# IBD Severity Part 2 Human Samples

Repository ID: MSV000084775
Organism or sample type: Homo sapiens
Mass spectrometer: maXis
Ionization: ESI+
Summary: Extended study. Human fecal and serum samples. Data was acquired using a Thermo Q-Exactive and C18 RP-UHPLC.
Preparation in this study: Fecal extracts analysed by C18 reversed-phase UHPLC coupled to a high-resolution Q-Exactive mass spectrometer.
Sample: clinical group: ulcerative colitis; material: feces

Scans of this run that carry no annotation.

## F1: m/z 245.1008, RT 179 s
abundant, 40-100%: [121.1002 93.0697]
less abundant, 10-40%: [163.1124 107.0861 135.1158 131.0857 149.0957 91.0526 119.0859 145.1005]

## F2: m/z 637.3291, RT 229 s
abundant, 40-100%: [344.1728 637.3246 343.1655]
less abundant, 10-40%: [469.2525 345.1795]
low abundance, 0-10%: [512.2444 470.2574 168.1017 346.1761 265.0993]

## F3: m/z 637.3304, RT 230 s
abundant, 40-100%: [344.1715]
less abundant, 10-40%: [637.3228 343.1638 469.2585 345.1769 512.2382]
low abundance, 0-10%: [470.2587 468.2494 346.1819 513.2476]

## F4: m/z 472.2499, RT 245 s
abundant, 40-100%: [180.1014]
less abundant, 10-40%: [303.1700 181.1068]
low abundance, 0-10%: [168.0663 347.1544 348.1599 377.1800 270.0147 349.1465 302.8365]

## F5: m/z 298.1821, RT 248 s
abundant, 40-100%: [83.0841 126.0906 166.0854 285.1614 180.1009]
less abundant, 10-40%: [84.9595 127.0977 270.1342 213.1430 272.1526]

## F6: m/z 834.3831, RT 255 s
abundant, 40-100%: [180.1021]
less abundant, 10-40%: [530.1923 305.1855 181.1041 531.1981]
low abundance, 0-10%: [303.1741 306.1879 532.1863 533.2123 513.1678]

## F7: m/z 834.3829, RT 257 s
abundant, 40-100%: [180.1016]
less abundant, 10-40%: [305.1851 530.1978]
low abundance, 0-10%: [531.1942 181.1052 306.1891 532.2018 182.1065 405.1104 621.9537]

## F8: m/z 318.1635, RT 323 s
abundant, 40-100%: [180.1021]
less abundant, 10-40%: [206.0490 224.0586 242.0677]
low abundance, 0-10%: [188.9227 218.0480 80.0484 138.0924 225.0625 228.0399]

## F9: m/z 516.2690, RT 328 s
abundant, 40-100%: [465.2526]
less abundant, 10-40%: [429.2343 466.2550 447.2398]
low abundance, 0-10%: [448.2480 467.2610 430.2366 431.2465 463.2833 449.2541]

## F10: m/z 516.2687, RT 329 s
abundant, 40-100%: [465.2515]
less abundant, 10-40%: [447.2383 429.2296 466.2606 430.2371 448.2451]
low abundance, 0-10%: [431.2423 493.2548 488.2453 256.2761]

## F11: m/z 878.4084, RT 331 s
abundant, 40-100%: [308.1259]
less abundant, 10-40%: [309.1295 326.1354]
low abundance, 0-10%: [310.1397 593.2608 327.1396 311.1432 594.2673]

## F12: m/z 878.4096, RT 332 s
abundant, 40-100%: [308.1257]
less abundant, 10-40%: [309.1284 326.1364]
low abundance, 0-10%: [310.1385 327.1390 593.2621 594.2662]

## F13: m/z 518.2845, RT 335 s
abundant, 40-100%: [431.2454 449.2576 413.2343]
less abundant, 10-40%: [395.2244 450.2642 414.2373 432.2457]
low abundance, 0-10%: [396.2320 467.2663 468.2632]

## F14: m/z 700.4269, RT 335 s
abundant, 40-100%: [308.1294]
less abundant, 10-40%: [415.2780 309.1350]
low abundance, 0-10%: [326.1419]

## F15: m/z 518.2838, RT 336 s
abundant, 40-100%: [431.2473 449.2560 413.2361]
less abundant, 10-40%: [467.2668 432.2482 395.2249 414.2401 450.2616]
low abundance, 0-10%: [495.2644 468.2717]

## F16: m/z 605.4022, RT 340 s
abundant, 40-100%: [410.2568 605.3979 410.7596 401.2521]
less abundant, 10-40%: [401.7535 373.2714 355.2671 411.2653 356.2689 374.2776]

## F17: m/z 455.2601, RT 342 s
abundant, 40-100%: [413.2677]
less abundant, 10-40%: [414.2656 445.2251]
low abundance, 0-10%: [427.2106 201.1633 415.2726 448.2480 145.1024 411.2197 431.2864]

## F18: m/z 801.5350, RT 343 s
abundant, 40-100%: [411.2509]
less abundant, 10-40%: [413.2644 412.2554]
low abundance, 0-10%: [414.2686 415.2801 411.1604 431.2755 288.9199]

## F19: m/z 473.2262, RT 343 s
abundant, 40-100%: [445.2264 427.2143]
less abundant, 10-40%: [446.2299 471.3101 428.2229 447.2360 463.2379 433.2354 429.2254]
low abundance, 0-10%: [412.2507]

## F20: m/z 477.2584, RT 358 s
abundant, 40-100%: [431.2466 413.2400 449.2567]
less abundant, 10-40%: [467.2698 432.2509 450.2606 415.2791 395.2240 433.2869 396.2319]

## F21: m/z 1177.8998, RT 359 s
abundant, 40-100%: [785.5922 357.2795 786.5969 375.2895]
less abundant, 10-40%: [358.2826 376.2916 787.6028]
low abundance, 0-10%: [767.5807 393.2990 768.5810]

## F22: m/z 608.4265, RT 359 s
abundant, 40-100%: [357.2777]
less abundant, 10-40%: [358.2813 411.2640]
low abundance, 0-10%: [412.7746 412.2742 608.4229 421.2795 431.2446 449.2533 403.2679]

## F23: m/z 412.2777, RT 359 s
abundant, 40-100%: [357.2789]
less abundant, 10-40%: [358.2845 355.2598 215.1821 195.1367 135.1161 247.1689]
low abundance, 0-10%: [175.1479 121.1020 249.1880]

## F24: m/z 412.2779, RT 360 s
abundant, 40-100%: [357.2777]
less abundant, 10-40%: [358.2826 355.2649 337.2520 135.1181 373.2720 163.1494]
low abundance, 0-10%: [227.1769 145.0992 161.1303]

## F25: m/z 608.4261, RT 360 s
abundant, 40-100%: [357.2772]
less abundant, 10-40%: [358.2851 410.2598 411.2666 410.7587 447.2396 411.7654]
low abundance, 0-10%: [412.2714 402.2564 579.2184]

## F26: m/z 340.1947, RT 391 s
abundant, 40-100%: [131.0487 112.0753 103.0529]
less abundant, 10-40%: [164.1088 138.0912 179.1300 161.0597]
low abundance, 0-10%: [113.0769 69.0695 132.0507]

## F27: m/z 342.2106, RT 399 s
abundant, 40-100%: [135.0437]
less abundant, 10-40%: [131.0497 103.0536 112.0743]
low abundance, 0-10%: [86.0966 136.0470 171.1162 166.1237 229.1178 159.0416]

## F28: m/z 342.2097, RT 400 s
abundant, 40-100%: [135.0434]
less abundant, 10-40%: [131.0492 229.1245 138.0920 79.0546 342.2081]
low abundance, 0-10%: [103.0539 112.0766 161.0634 140.1063]

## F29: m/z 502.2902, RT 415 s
abundant, 40-100%: [451.2728 433.2615 415.2515]
less abundant, 10-40%: [452.2745 397.2417 434.2677 416.2562 398.2469]
low abundance, 0-10%: [453.2759 435.2665]

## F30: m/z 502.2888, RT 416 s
abundant, 40-100%: [451.2735 433.2611 415.2509]
less abundant, 10-40%: [452.2747 397.2407 434.2663 416.2581 398.2448]
low abundance, 0-10%: [453.2766 435.2701]

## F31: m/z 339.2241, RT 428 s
abundant, 40-100%: [339.2206 321.2091]
less abundant, 10-40%: [322.2148]
low abundance, 0-10%: [128.9830 135.1186 199.0653 124.9904 287.1550 95.0854 241.1152]

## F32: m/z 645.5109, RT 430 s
abundant, 40-100%: [345.2381]
less abundant, 10-40%: [346.2378]
low abundance, 0-10%: [379.2399 343.2178 347.2446 357.2304 570.0333 339.2245 361.2307 467.1679]

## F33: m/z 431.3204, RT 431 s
abundant, 40-100%: [271.2061 253.1936]
less abundant, 10-40%: [161.1306 272.2097 339.2211 413.3060 321.2098 113.0607 255.2096 147.1136]

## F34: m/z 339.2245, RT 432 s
abundant, 40-100%: [339.2207 321.2096]
less abundant, 10-40%: [322.2131]
low abundance, 0-10%: [71.9520 171.0348 323.2129]

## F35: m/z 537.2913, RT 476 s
abundant, 40-100%: [537.2877 509.2915]
less abundant, 10-40%: [438.2815]
low abundance, 0-10%: [510.2924 508.2384 437.2688 498.2779 497.2886 423.2666 511.2923]

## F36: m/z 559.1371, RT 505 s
abundant, 40-100%: [559.1313]
low abundance, 0-10%: [357.0656 287.0087 283.0466]

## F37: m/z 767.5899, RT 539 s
abundant, 40-100%: [357.2784]
less abundant, 10-40%: [358.2792 339.2698]
low abundance, 0-10%: [359.2837 375.2902 275.1897 321.2617 243.2050 750.5728]

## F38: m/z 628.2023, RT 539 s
abundant, 40-100%: [355.0714]
less abundant, 10-40%: [299.0594 285.0122 223.0635 356.0720 286.0158 371.1027 357.0669 297.0854 300.0585]

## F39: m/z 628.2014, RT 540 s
abundant, 40-100%: [355.0691 223.0633]
less abundant, 10-40%: [356.0704 285.0085 357.0688 299.0614 359.0323 225.0418 300.0588 267.0000]

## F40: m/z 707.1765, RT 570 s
abundant, 40-100%: [707.1685]
low abundance, 0-10%: [357.0708 356.0734 355.0757 359.0274 225.0559 373.0870 224.0643 285.0102 73.0463]

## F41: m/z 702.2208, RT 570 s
abundant, 40-100%: [355.0691]
less abundant, 10-40%: [356.0738 359.0254 223.0628 299.0637 341.0172 372.1049 371.0997 297.0819 430.0959]

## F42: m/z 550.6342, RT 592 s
abundant, 40-100%: [550.6266]
low abundance, 0-10%: [193.0514 216.0210 339.1401]

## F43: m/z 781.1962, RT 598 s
abundant, 40-100%: [781.1882]
low abundance, 0-10%: [355.0715 356.0714 357.0693 299.0602 372.1040 223.0616 341.0189 281.0533 360.0331]

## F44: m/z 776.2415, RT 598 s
abundant, 40-100%: [355.0702 299.0601 429.0885]
less abundant, 10-40%: [223.0639 371.1021 356.0736 357.0654 372.1062 359.0257 445.1208]

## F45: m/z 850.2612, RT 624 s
abundant, 40-100%: [355.0699 371.1016]
less abundant, 10-40%: [429.0894 356.0705 299.0628 445.1193 359.0265 357.0686 372.1035 223.0634]

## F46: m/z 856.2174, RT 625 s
abundant, 40-100%: [856.2090 357.0656 356.0699]
less abundant, 10-40%: [355.0717 372.1012 223.0641 373.1026 371.1004 431.0863 374.1015]

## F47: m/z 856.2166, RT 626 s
abundant, 40-100%: [856.2074 357.0698 356.0708]
less abundant, 10-40%: [373.0957 299.0668 355.0696 359.0299 361.0334 371.1136 446.1207]

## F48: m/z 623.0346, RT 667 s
abundant, 40-100%: [623.0295 540.0069]
less abundant, 10-40%: [477.9884 237.1082 216.9209 80.9484 323.1485 179.0660 475.9915 558.0196]

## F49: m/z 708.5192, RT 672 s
abundant, 40-100%: [551.3287 607.3876 663.4565 495.2683 608.3964]
less abundant, 10-40%: [664.4615 552.3297 496.2699]
low abundance, 0-10%: [226.9565 705.4794]

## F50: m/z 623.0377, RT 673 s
abundant, 40-100%: [540.0066]
less abundant, 10-40%: [226.9525 558.0102 216.9189 455.9809 307.1576 620.4453 235.1310 132.9925 253.1061]

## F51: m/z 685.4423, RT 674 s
abundant, 40-100%: [685.4360]

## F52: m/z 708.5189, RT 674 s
abundant, 40-100%: [607.3920 551.3294 663.4548 495.2626 608.3950 552.3331]
less abundant, 10-40%: [664.4573 496.2709 665.4591]
low abundance, 0-10%: [553.3356]

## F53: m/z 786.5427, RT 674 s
abundant, 40-100%: [124.0862 122.0965]
less abundant, 10-40%: [607.3852 663.4561 608.3895 664.4564]
low abundance, 0-10%: [551.3246 552.3356 495.2651 125.0893]

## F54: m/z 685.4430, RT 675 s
abundant, 40-100%: [685.4360]

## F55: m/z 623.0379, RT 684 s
abundant, 40-100%: [623.0306 540.0057]
less abundant, 10-40%: [216.9239 226.9522 558.0264 90.9751 621.3218 289.9484 455.9779 301.1741]

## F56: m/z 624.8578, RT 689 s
abundant, 40-100%: [622.0288]
less abundant, 10-40%: [623.0351 226.9515]
low abundance, 0-10%: [218.9192 237.1145 200.9505 216.9219 621.4161 540.0027 158.9621]

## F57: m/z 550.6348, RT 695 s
abundant, 40-100%: [550.6290]
low abundance, 0-10%: [123.0396 547.3680 226.9561 493.2399 179.0641 547.3226 90.9782 309.1649 205.0431]

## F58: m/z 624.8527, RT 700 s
abundant, 40-100%: [622.0278]
less abundant, 10-40%: [623.0310 226.9510]
low abundance, 0-10%: [218.9183 216.9197 352.8980 90.9763 540.0029 158.9631 284.9529]

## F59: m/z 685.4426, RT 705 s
abundant, 40-100%: [685.4391]
low abundance, 0-10%: [158.9648 253.1163 315.1591 148.9807 226.9528 265.1050 682.4841 219.0595 216.9217]

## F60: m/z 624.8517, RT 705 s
abundant, 40-100%: [622.0285]
less abundant, 10-40%: [623.0271 226.9504]
low abundance, 0-10%: [216.9221 158.9630 420.8859 218.9226 623.3120 200.9497 362.9283]

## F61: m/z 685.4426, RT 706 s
abundant, 40-100%: [685.4334]
low abundance, 0-10%: [158.9627 226.9517 90.9765 682.4757 196.9875 683.6324 346.1046 237.1136 103.0121]

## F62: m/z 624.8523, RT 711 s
abundant, 40-100%: [622.0284]
less abundant, 10-40%: [623.0278 226.9502]
low abundance, 0-10%: [216.9259 200.9537 90.9756 352.9016 301.0884 623.3074 489.0134]

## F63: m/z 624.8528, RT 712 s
abundant, 40-100%: [622.0303]
less abundant, 10-40%: [226.9516 623.0338]
low abundance, 0-10%: [623.2981 218.9203 216.9269 123.0450 228.9538 107.9666 90.9757]

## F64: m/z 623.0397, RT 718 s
abundant, 40-100%: [226.9498]
less abundant, 10-40%: [352.8983 216.9190 621.3372 200.9500 280.8908 420.8891 207.0740 403.1373]

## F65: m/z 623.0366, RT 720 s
abundant, 40-100%: [623.0309 540.0055 226.9502]
less abundant, 10-40%: [216.9221 558.0128 158.9614 218.9186 243.9400 477.9856 90.9754]

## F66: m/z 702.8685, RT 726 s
abundant, 40-100%: [226.9518]
less abundant, 10-40%: [362.9251 158.9622 430.9144]
low abundance, 0-10%: [294.9405 90.9755 200.9490 359.8908 228.9561 216.9229]

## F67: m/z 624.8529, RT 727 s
abundant, 40-100%: [622.0302]
less abundant, 10-40%: [226.9499 623.0309 216.9214]
low abundance, 0-10%: [540.0108 158.9622 200.9515 455.9860 558.0184 475.9884]

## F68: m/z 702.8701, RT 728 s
abundant, 40-100%: [226.9511]
less abundant, 10-40%: [362.9257 158.9634 430.9131]
low abundance, 0-10%: [294.9379 227.9539 90.9762 498.9037 431.9158 363.9285]
